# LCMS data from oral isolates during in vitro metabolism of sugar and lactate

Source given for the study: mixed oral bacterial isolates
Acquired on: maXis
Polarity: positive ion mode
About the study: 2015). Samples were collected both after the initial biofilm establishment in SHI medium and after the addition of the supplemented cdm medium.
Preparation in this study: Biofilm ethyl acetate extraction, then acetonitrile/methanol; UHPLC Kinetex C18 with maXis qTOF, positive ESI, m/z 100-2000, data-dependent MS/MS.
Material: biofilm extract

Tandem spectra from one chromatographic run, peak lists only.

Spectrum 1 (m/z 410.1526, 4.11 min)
410.1517:999 373.1831:327 341.2363:279 252.8905:243 365.0809:237 342.0729:234 181.1342:224 277.0955:202 341.1534:202 362.1811:199 351.1989:195 214.0550:192 346.9823:192 373.6677:189

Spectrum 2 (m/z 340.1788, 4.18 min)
340.1763:999 338.2682:68 338.1678:55 128.0608:52 133.0864:52 337.1621:52 178.8859:50 198.0794:50 205.9912:50 247.1195:50 250.0250:47 233.0623:46 319.1203:46 329.6871:46

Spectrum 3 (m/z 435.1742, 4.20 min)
435.1740:999 384.2047:316 433.1623:199 432.1613:112 235.0017:98 384.7067:95 433.5274:68 97.9684:65 325.9577:62 343.2704:62 294.1180:60 189.0098:56 389.1907:56 353.1524:53

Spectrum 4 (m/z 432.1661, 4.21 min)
384.2043:999 432.1667:393 351.8409:172 311.1747:138 320.9753:138 188.0615:136 391.2078:136 237.2218:133 385.2083:131 384.4197:122 395.2687:122 429.6575:122 215.0812:120 285.8355:118

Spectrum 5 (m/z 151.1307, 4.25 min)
135.1040:999 134.0962:477 151.1284:429 120.0783:145 132.0004:135 136.1065:118 93.0769:70 122.0588:53 104.0118:50 137.1067:47 118.0617:44 148.1060:44 132.0804:38 92.0658:36

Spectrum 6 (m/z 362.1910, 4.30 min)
183.1484:999 362.1912:770 156.1374:320 315.9039:60 352.0238:58 209.0359:57 270.8949:57 249.0913:53 321.0145:53 139.1322:51 178.1175:51 117.9558:50 146.8806:48 314.0002:48

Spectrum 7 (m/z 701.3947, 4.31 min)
701.3876:999 644.0094:294 548.0571:74 440.9263:71 392.4132:65 414.9552:65 445.0732:60 533.0564:59 645.0189:59 156.1443:55 697.5193:53 468.3875:52 488.9775:51 396.0169:50

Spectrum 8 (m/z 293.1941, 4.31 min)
211.1257:999 212.0961:401 194.0826:385 156.1383:313 230.1053:285 220.1329:220 198.1215:191 203.1249:163 128.0360:153 207.1239:144 255.9762:138 124.0436:136 211.2197:134 175.1130:132

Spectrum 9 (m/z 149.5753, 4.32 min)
135.1045:999 134.0948:347 136.1068:185 132.0827:95 121.0858:90 119.0368:62 109.0107:57 122.1027:55 140.0320:54 106.9880:52 131.9995:52 116.0571:51 116.9313:51 138.0684:51

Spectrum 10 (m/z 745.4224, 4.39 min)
745.4120:999 622.0251:206 705.9852:118 480.8874:106 631.9132:93 125.0540:87 614.5837:82 442.5326:81 652.4642:79 359.1731:78 490.2458:78 614.9933:78 488.3572:75 621.9907:75

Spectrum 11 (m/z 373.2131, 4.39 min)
166.0886:999 144.0778:586 210.1152:508 348.9984:487 337.9557:365 355.9442:352 271.9357:317 310.9585:317 339.9930:317 254.9349:308 340.9955:308 98.9736:295 120.9799:291 254.1359:287

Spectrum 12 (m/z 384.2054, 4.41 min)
384.2029:999 205.1329:142 204.0620:112 305.8857:111 271.9835:108 154.0845:102 360.0033:99 166.0860:98 381.6931:98 382.1942:98 254.0661:96 311.9440:96 144.0721:93 239.0153:92

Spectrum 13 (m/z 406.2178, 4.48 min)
406.2139:999 166.0893:54 403.7119:48 233.0714:38 232.1214:32 148.0745:31 158.1025:29 388.2375:29 200.0731:29 205.1339:28 211.1243:28 387.8494:27 354.9311:26 404.2068:25

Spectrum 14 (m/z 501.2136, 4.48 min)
501.2112:999 450.7448:356 498.7064:271 498.2056:229 461.2306:153 214.9207:104 450.2355:100 282.0159:91 451.2472:91 254.0566:83 142.9396:82 452.5442:80 149.0399:79 234.0721:79

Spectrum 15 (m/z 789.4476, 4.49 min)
789.4456:999 672.4973:113 620.1367:109 442.8172:103 602.0180:103 169.1029:97 300.9216:97 631.9980:95 171.0634:85 370.0182:84 622.0214:82 476.5286:76 661.9946:76 523.9199:71

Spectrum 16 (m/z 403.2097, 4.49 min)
403.2069:999 395.2172:591 271.1373:423 240.1150:394 378.0011:380 183.0759:370 241.8822:341 186.9632:331 249.1164:327 367.9958:327 378.9026:327 292.9961:312 246.8537:307 377.0106:303

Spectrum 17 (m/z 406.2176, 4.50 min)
406.2175:999 375.0501:58 342.0730:56 376.9874:56 403.7093:55 328.9286:55 120.0770:53 206.1455:52 220.9759:51 131.0010:50 311.9193:49 135.0034:48 194.0020:48 120.9618:47

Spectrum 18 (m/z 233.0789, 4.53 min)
233.0771:999 214.1336:110 221.1328:105 213.0313:100 131.0003:95 149.0107:87 216.1332:85 154.8958:84 176.9666:75 98.9598:72 128.9858:72 152.0728:70 177.0249:70 210.9450:70

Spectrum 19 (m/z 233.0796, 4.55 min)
233.0765:999 194.0000:175 211.9955:166 161.0666:111 202.1192:111 159.0272:92 135.0821:87 230.9585:87 209.9864:85 112.9944:80 102.9468:76 199.0132:72 193.9418:71 191.9790:69

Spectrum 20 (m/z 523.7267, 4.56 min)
523.7216:999 520.7197:166 483.2450:162 472.2510:157 472.7549:146 521.2142:138 480.2498:120 309.0193:105 450.2397:103 484.2667:98 263.0904:95 363.1593:94 522.1583:94 434.1490:92

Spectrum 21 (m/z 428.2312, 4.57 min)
428.2285:999 425.7257:136 333.9539:56 254.1326:54 166.0878:49 217.0001:43 426.7128:43 301.9996:40 189.0507:39 313.1992:39 425.2300:39 297.0399:38 276.9454:37 199.0048:35

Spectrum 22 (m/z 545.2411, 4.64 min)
545.2342:999 494.2672:154 542.7211:137 494.7581:112 485.2569:81 542.2297:71 405.0460:70 543.2295:67 503.2506:64 511.9221:63 506.4881:61 285.8893:60 236.9613:58 195.0993:56

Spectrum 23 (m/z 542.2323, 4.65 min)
542.2272:999 494.2650:887 494.7762:526 346.0526:393 518.9890:388 305.1483:383 480.2285:377 370.1828:367 374.9731:356 466.8425:356 472.0600:340 126.0240:335 325.0241:335 394.1814:335

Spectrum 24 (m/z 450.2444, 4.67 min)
450.2423:999 166.0859:213 448.2386:203 144.0745:130 215.1454:116 233.0744:111 323.0930:104 388.2453:104 447.7650:102 439.2562:99 131.0030:98 439.7444:98 379.0382:96 447.7306:94

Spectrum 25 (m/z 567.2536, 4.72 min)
567.2535:999 517.2802:200 516.2812:191 564.2374:162 516.7799:115 564.7452:115 233.0667:100 277.0893:98 507.7789:78 525.2644:77 238.0255:75 321.1320:73 183.9791:70 250.8974:70

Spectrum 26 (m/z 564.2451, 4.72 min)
516.7756:999 564.2388:500 516.2852:466 524.2581:356 517.2894:240 514.3159:210 414.1973:177 502.2510:177 458.2307:171 331.1703:166 192.0424:157 507.7749:157 524.7446:157 145.0172:155

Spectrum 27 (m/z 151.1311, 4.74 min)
135.1039:999 134.0955:369 136.1075:180 151.1296:176 120.0784:97 119.0781:55 136.0716:55 106.0616:53 121.0851:50 104.0564:48 138.0076:47 146.9264:45 93.0711:42 128.9632:42

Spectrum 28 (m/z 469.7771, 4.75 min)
461.7736:999 461.2691:751 166.0885:555 309.1558:547 425.0331:538 306.1538:529 323.2290:529 468.2151:529 205.7656:512 451.2834:504 387.0306:495 462.2698:487 381.1140:470 451.3933:461

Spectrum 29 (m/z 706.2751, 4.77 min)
644.0052:999 703.2560:204 496.0839:170 655.2916:170 656.6646:167 385.0950:163 491.0171:158 622.0114:158 685.9619:140 400.8832:137 515.8246:133 631.6928:133 656.3026:133 305.8613:128

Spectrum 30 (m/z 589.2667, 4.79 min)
589.2647:999 538.2983:283 538.7973:281 586.7578:182 586.2524:136 526.8712:125 539.2976:122 529.3011:120 381.9886:117 502.7552:116 525.2861:105 336.0266:103 207.0580:100 541.4008:100

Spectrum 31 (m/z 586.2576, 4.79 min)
539.2959:999 538.2964:967 586.2535:790 538.7929:701 473.5182:637 100.9914:628 179.0297:556 405.4827:556 488.9465:556 233.0639:548 383.1800:548 378.4456:540 539.7905:532 564.1920:524

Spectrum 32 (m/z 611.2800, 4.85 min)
611.2758:999 560.3084:251 608.2748:212 609.2745:152 560.8132:136 561.3116:128 608.7700:105 609.7777:105 503.9385:96 166.0860:90 418.9743:90 383.1799:86 292.9587:84 524.2434:84

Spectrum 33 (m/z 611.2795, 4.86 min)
611.2737:999 560.3107:300 609.2596:240 480.0018:206 608.7559:195 608.2603:187 561.3500:177 609.1341:177 547.9174:169 552.8057:166 353.3469:161 551.3327:161 392.9930:155 559.7950:153

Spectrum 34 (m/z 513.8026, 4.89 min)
505.2926:999 258.9940:593 344.1152:496 254.1422:482 298.6749:441 435.8550:434 376.4505:413 429.4016:413 385.1067:393 437.9641:386 459.5225:386 254.9773:372 465.0724:372 428.1900:365

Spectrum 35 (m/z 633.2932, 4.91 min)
633.2919:999 582.3197:246 631.7725:187 630.2732:185 582.8214:172 509.2058:119 574.5154:119 568.8028:117 134.9988:112 583.3376:112 591.3034:112 590.8051:109 310.1853:104 389.0572:102

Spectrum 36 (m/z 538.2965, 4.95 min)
538.2947:999 535.7987:83 480.4118:55 377.1460:52 473.2629:50 531.0091:50 390.9205:48 483.0063:44 505.9958:43 535.2965:43 320.6794:42 512.1926:42 251.0867:40 193.9945:40

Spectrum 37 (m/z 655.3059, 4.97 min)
655.3028:999 605.3366:269 652.2947:240 604.8335:218 604.3345:169 369.4366:122 501.1279:106 600.9687:93 603.7871:90 144.0769:89 346.9380:89 212.0507:88 587.6172:88 434.4478:86

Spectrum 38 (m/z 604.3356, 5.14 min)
604.3331:999 311.8349:189 133.0244:160 601.8469:146 602.3643:142 213.1155:135 579.4681:135 283.1265:130 374.9074:130 426.9266:128 602.2229:124 561.3922:122 581.2373:122 581.9860:122

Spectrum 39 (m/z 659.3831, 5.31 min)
581.0266:999 265.1671:833 532.9141:738 522.3815:714 250.9701:678 332.9402:678 523.7651:678 641.0159:642 641.4947:642 588.5246:619 362.8903:606 477.3676:606 515.1696:583 402.8622:571

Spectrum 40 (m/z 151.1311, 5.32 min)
135.1042:999 134.0968:456 136.1082:287 151.1343:136 148.1098:79 110.9748:53 120.0795:51 101.0315:50 122.0192:48 110.0087:47 103.0540:44 138.1293:44 116.9335:42 132.0077:40

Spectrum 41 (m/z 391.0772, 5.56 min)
391.0747:999 166.9858:219 249.0736:198 165.9780:195 269.0662:187 278.0760:173 255.0737:133 156.9886:104 240.0566:102 257.0641:101 330.0199:101 257.0888:100 261.0684:100 369.0162:100

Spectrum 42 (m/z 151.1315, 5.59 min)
135.1043:999 134.0955:326 151.1311:222 120.0799:123 132.0040:88 136.1078:76 91.0680:54 128.9746:43 139.0735:43 121.0879:42 148.1206:41 134.9434:39 122.0931:38 139.0055:38

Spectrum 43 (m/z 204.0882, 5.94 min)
202.2171:999 184.2023:164 48.9108:129 162.9717:115 114.9556:113 160.9935:113 168.9323:113 101.9506:111 145.9679:111 160.9517:111 178.9979:98 150.0305:94 202.0458:92 178.1176:90

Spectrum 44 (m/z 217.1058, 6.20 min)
217.1034:999 191.1225:128 177.1203:109 172.0741:105 204.9701:104 121.1042:97 193.0008:97 128.9814:94 131.0018:92 92.9023:87 96.9958:86 130.9804:79 148.0043:77 149.0133:77

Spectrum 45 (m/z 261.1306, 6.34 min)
261.1307:999 167.0107:140 184.0711:140 186.9552:128 220.9821:119 192.9538:117 245.1091:115 238.1487:109 215.0580:105 193.9226:94 259.1192:94 239.0524:88 196.9552:84 160.9860:82

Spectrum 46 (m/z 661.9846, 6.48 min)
659.9828:999 622.0192:174 661.9890:174 124.0801:146 610.9435:140 192.0344:139 236.0587:129 612.3759:125 640.9991:125 248.9910:121 568.2559:121 618.0229:119 582.4286:117 366.9242:113

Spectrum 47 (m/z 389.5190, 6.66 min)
244.9064:999 339.6920:891 243.9356:831 123.0811:819 220.9288:819 103.0519:782 154.9974:782 320.9824:770 371.2366:770 247.1195:746 209.0100:734 286.0778:722 349.7870:722 258.0820:698

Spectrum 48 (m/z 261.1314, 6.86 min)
261.1291:999 197.9731:117 188.9415:114 164.9082:108 180.9484:106 130.9985:97 246.1881:94 174.0927:89 254.0947:86 184.9468:75 101.9477:67 198.0179:63 161.1349:59 151.0193:52

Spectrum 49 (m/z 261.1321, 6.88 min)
261.1290:999 184.9929:107 183.9549:100 210.9422:91 238.9508:91 259.2824:87 210.9913:84 150.0182:75 145.1011:74 191.1445:72 224.1707:65 183.0033:58 179.9657:48 197.9675:40

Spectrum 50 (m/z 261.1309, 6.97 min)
261.1289:999 204.8903:131 227.0825:125 243.1717:121 219.1074:119 178.1495:112 230.9375:110 135.0059:108 193.8810:108 125.9392:106 238.9508:102 220.0452:89 242.0279:85 245.0716:68

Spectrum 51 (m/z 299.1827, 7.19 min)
299.1829:999 233.9474:145 281.1903:129 163.1521:122 208.1277:120 283.1757:119 107.0848:117 140.9173:114 275.2459:114 257.2452:112 152.9084:108 253.2580:103 133.0865:100 198.9180:98

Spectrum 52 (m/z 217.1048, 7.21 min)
217.1038:999 195.0133:134 195.1300:111 100.9335:94 175.8962:83 151.9404:68 158.0976:43 161.0971:43

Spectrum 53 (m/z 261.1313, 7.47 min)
261.1306:999 172.9890:135 204.0934:135 258.8180:135 259.1190:129 170.9455:127 255.8776:119 222.0127:113 133.0934:107 204.9466:105 218.9483:105 162.1267:103 180.9576:103 146.1026:101

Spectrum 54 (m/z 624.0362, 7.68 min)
622.0294:999 540.0046:102 477.9866:71 475.9923:56 558.0146:56 393.9686:53 455.9867:46

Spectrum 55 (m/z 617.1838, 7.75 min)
539.9984:999 557.1633:692 511.5578:657 475.9952:587 393.9687:552 288.1485:543 415.9677:543 332.9366:535 395.9774:526 229.9194:508 382.9736:500 558.0225:500 456.9879:491 420.9403:482

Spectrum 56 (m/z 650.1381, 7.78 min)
650.1334:999 594.1112:303 648.1278:274 593.1105:270 513.1406:195 555.1306:191 510.1467:185 527.1649:158 592.1318:147 497.1493:129 498.1297:125 496.1144:120 509.1379:114 557.1660:114

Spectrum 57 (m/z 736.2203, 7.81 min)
614.1575:999 572.1509:441 615.1561:385 644.0092:258 570.1561:143 574.1504:124 612.1682:107 616.1617:107 573.1449:103 658.1786:91 632.1812:89 307.0355:86 633.2095:85 586.1689:82

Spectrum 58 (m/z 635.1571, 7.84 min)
616.1729:999 617.1766:970 557.1590:626 632.1749:338 633.1793:267 499.1491:247 575.4800:235 600.2519:203 462.1545:200 474.0817:179 618.1775:179 339.1972:173 569.1288:167 259.0646:165

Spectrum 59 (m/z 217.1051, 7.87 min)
217.1042:999 194.9771:141 107.0477:117 141.0024:117 147.0278:117 174.9577:113 149.0618:104 115.0538:96 179.0857:80 212.0913:67

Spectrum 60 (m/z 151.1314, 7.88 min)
135.1038:999 134.0965:414 151.1314:116 120.0801:86 122.0951:47 148.1145:44 119.0716:40 136.1071:36 103.0560:34
